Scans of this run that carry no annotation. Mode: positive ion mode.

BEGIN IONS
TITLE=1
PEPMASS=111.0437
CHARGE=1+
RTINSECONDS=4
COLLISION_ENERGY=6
111.103 1
111.085 2
111.044 100
110.059 1
110.037 1
END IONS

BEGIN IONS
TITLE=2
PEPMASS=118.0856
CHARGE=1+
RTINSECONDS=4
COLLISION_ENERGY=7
118.085 100
102.019 1
END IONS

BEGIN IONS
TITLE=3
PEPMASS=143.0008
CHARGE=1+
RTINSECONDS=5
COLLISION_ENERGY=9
127.028 7
126.016 21
125.019 41
124.971 23
124.035 30
117.057 8
111.044 61
102.062 20
102.032 63
101.071 80
101.035 40
100.035 100
END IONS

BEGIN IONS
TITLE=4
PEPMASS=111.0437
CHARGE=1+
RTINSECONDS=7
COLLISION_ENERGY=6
111.106 1
111.079 6
111.044 100
110.059 1
END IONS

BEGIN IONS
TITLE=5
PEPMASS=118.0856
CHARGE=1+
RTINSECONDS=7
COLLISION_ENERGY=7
118.085 100
101.016 3
END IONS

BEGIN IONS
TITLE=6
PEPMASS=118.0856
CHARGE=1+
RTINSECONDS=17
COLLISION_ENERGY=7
118.085 100
101.017 1
END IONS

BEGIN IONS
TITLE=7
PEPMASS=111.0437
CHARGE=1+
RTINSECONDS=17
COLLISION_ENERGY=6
111.081 3
111.043 100
110.059 3
END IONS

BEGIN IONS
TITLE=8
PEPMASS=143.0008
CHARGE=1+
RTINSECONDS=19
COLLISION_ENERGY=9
143.001 100
136.086 28
127.012 68
126.013 65
124.968 40
115.095 45
103.053 24
102.052 24
101.973 65
101.038 41
100.034 42
END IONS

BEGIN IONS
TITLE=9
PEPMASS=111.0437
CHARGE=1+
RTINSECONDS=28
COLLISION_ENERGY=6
111.079 3
111.044 100
110.071 1
110.059 1
END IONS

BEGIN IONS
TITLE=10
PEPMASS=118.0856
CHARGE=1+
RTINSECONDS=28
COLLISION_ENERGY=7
118.085 100
101.017 1
END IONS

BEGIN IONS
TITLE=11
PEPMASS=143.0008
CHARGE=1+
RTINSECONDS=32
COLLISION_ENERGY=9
142.997 17
128.062 29
125.024 23
118.065 27
118.043 33
117.069 100
115.054 22
114.983 39
104.007 45
102.009 68
100.047 86
100.035 91
END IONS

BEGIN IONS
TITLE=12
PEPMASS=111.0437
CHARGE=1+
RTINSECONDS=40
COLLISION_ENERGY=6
111.076 2
111.044 100
110.066 1
END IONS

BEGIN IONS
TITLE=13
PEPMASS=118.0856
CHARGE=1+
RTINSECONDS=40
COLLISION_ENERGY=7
118.086 100
101.017 2
END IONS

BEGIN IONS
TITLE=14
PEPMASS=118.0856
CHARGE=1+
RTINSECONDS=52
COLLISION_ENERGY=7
118.085 100
END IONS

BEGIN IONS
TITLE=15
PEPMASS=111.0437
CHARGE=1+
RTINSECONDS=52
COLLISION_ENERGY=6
111.078 1
111.044 100
110.059 3
END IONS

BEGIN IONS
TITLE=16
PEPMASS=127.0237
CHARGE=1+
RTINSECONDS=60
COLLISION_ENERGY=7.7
127.023 100
110.978 1
110.008 2
109.024 2
101.025 1
100.027 1
END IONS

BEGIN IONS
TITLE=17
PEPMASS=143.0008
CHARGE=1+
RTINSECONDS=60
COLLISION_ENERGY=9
143.001 12
129.018 5
128.016 2
127.024 100
126.021 3
125.036 13
125.019 11
124.040 11
116.993 3
111.046 2
110.021 2
102.031 4
101.979 2
101.038 10
101.024 4
100.894 2
100.038 22
END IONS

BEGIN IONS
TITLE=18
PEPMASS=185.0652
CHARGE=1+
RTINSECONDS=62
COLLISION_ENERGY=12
144.044 3
129.019 6
128.026 15
127.024 100
100.029 3
END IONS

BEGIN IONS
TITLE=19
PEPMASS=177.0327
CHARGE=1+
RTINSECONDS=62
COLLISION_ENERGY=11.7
141.050 14
135.998 5
119.989 15
118.992 100
117.993 30
116.994 9
END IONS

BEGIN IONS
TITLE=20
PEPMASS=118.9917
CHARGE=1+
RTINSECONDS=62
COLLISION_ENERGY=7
118.991 100
101.026 10
100.980 6
END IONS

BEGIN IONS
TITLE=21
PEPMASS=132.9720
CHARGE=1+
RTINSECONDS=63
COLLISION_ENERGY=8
132.975 15
116.996 100
114.014 35
END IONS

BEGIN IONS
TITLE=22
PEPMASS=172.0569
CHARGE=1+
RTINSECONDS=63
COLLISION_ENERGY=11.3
117.998 15
116.994 76
115.017 33
114.015 100
113.050 6
END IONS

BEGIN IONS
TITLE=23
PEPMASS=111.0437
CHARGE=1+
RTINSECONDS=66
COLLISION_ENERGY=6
111.043 100
110.072 4
END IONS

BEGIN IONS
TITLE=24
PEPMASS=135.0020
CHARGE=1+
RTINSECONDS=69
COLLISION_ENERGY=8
135.002 100
104.993 1
END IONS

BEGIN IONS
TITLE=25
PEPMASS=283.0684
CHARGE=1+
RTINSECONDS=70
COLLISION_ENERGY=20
283.070 100
239.042 1
219.106 1
157.131 1
152.956 1
END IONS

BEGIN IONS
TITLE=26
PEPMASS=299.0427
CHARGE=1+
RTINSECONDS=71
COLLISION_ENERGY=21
299.043 100
283.068 2
167.992 1
164.917 1
164.028 1
135.000 1
END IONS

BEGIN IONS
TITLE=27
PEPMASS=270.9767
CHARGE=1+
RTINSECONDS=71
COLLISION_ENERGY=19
135.002 100
134.018 4
END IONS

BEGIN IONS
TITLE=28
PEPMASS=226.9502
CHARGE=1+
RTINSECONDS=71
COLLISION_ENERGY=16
169.094 100
158.961 64
END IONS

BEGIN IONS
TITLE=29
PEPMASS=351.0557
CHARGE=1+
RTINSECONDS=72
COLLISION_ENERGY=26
284.071 5
283.068 100
END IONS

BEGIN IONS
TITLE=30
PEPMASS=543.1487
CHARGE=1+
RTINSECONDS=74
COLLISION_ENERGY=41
284.072 2
283.068 100
END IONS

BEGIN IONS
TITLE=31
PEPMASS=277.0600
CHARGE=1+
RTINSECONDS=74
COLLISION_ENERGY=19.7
277.060 100
261.081 4
END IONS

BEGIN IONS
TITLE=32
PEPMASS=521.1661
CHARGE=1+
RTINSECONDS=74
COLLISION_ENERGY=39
284.071 6
283.069 100
261.087 7
END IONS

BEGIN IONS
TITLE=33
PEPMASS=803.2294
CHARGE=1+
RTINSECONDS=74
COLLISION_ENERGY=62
299.042 5
285.062 4
284.075 3
283.068 100
END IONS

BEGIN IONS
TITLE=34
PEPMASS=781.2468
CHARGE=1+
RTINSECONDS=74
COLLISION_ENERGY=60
301.044 2
283.068 100
261.087 7
END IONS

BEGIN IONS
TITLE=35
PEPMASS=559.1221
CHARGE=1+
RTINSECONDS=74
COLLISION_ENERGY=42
299.319 3
299.042 100
299.005 8
283.067 42
262.084 4
261.087 7
END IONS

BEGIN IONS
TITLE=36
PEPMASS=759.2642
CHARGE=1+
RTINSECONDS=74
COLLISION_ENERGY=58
283.068 100
261.085 11
END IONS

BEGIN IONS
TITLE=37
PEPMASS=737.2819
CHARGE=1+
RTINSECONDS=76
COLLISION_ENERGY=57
261.087 100
END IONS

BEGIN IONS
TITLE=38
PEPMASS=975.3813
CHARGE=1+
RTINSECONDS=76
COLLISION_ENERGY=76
515.154 46
425.003 34
277.063 100
261.086 77
239.100 59
END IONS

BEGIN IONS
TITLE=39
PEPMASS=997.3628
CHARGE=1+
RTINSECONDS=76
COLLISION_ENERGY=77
518.177 17
515.149 23
299.042 100
283.067 97
279.055 59
277.051 30
261.087 29
END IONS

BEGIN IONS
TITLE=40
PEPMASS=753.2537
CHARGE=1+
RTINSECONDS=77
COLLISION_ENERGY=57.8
529.143 2
515.148 35
417.050 3
300.051 3
285.068 2
284.066 2
283.067 17
277.313 2
277.057 100
276.993 5
262.088 8
261.085 10
131.119 3
128.094 4
END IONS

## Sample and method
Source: Homo sapiens
Mass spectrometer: Agilent 6550 QTOF
Sample: method: RPLC positive mode; material: follicular fluid; fertility status: Control; sample source: Follicular fluid
Dataset: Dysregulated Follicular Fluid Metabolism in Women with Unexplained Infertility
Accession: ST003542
